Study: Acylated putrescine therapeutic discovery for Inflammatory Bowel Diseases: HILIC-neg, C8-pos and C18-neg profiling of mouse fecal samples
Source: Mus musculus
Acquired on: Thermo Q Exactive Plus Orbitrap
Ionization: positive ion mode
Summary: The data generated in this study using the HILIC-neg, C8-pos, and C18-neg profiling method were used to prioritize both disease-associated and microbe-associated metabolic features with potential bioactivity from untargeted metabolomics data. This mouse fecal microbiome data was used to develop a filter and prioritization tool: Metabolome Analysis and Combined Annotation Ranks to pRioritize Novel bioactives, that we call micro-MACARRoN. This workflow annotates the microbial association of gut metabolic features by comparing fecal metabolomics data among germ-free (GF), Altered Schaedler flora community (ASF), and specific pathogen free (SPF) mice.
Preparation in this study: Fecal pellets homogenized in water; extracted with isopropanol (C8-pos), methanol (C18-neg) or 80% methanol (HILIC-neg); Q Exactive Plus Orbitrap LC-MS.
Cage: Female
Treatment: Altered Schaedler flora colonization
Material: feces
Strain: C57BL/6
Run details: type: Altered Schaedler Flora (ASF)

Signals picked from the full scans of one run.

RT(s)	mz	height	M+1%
29	236.071	6.4e6	-
34	268.176	4.4e6	13
34	265.111	2.2e6	12
36	222.019	1.9e6	5
36	330.115	1.6e6	13
36	363.068	1.8e6	16
37	227.139	3.3e6	8
37	311.121	2.4e6	-
37	456.170	1.9e6	-
37	254.161	4.2e6	12
38	434.189	6.0e6	17
38	229.154	1.8e7	11
38	241.154	5.0e6	13
38	271.122	2.3e6	-
40	347.094	2.9e6	-
40	270.094	3.8e6	12
40	460.220	1.8e6	-
41	227.102	2.3e6	-
41	312.111	1.8e6	-
42	308.196	2.5e6	-
42	270.192	1.7e6	17
42	521.159	1.5e6	27
42	278.232	1.4e6	17
42	533.325	3.8e7	29
42	493.281	3.7e7	31
42	441.202	3.3e7	26
42	438.239	1.6e7	27
42	480.278	1.3e7	30
42	516.299	9.3e6	31
42	613.282	9.1e6	32
42	498.288	7.5e6	30
42	453.343	4.5e6	26
42	538.281	2.5e6	36
42	246.170	2.3e6	12
42	468.249	2.3e6	28
42	647.393	1.6e6	37
42	227.175	6.8e6	15
42	411.191	5.8e6	29
42	639.323	3.6e6	34
42	541.265	2.2e6	27
42	462.267	1.9e6	32
42	531.310	1.9e6	31
42	549.292	1.8e6	34
42	621.313	1.5e6	41
43	463.184	6.8e6	28
44	230.042	2.2e6	-
45	433.173	1.5e6	25
46	347.095	2.1e6	13
136	493.280	3.1e6	-
152	438.238	8.9e6	27
152	460.220	7.1e6	-
153	461.223	1.9e6	16
163	236.071	9.0e6	11
169	453.343	2.1e6	28
181	433.173	1.2e7	25
182	411.191	7.4e6	25
182	873.367	2.0e6	56
182	499.255	2.0e6	29
182	463.183	3.6e7	27
182	441.202	3.1e7	27
182	903.378	4.2e6	56
187	541.266	2.7e6	30
192	636.268	1.5e6	39
199	563.321	2.0e6	24
204	282.204	2.7e6	15
205	266.172	3.6e6	13
205	541.265	2.1e6	29
205	607.273	1.7e6	33
206	613.282	2.3e7	31
207	398.275	4.6e6	18
207	531.310	4.4e6	30
207	511.289	2.2e6	27
208	489.307	7.7e6	30
208	511.255	2.3e6	26
208	585.291	5.4e6	35
208	651.359	1.4e6	36
209	480.278	5.6e7	29
209	462.268	6.3e6	28
209	412.236	2.2e6	19
209	525.271	1.5e6	33
209	533.325	1.5e8	30
209	516.299	3.9e7	29
209	498.288	3.1e7	28
209	1031.590	1.7e7	59
209	538.280	6.5e6	56
209	1053.571	2.8e6	59
209	497.304	2.2e6	31
209	515.315	1.8e6	-
209	1048.617	1.6e6	57
209	514.283	1.5e6	37
209	555.281	2.0e6	31
209	554.245	1.6e6	-
210	226.180	1.5e7	15
210	244.190	4.2e6	14
211	400.269	1.5e6	19
214	549.320	6.1e6	30
214	532.294	3.1e6	26
215	545.332	1.9e6	33
215	402.285	2.7e6	24
216	456.316	1.1e7	23
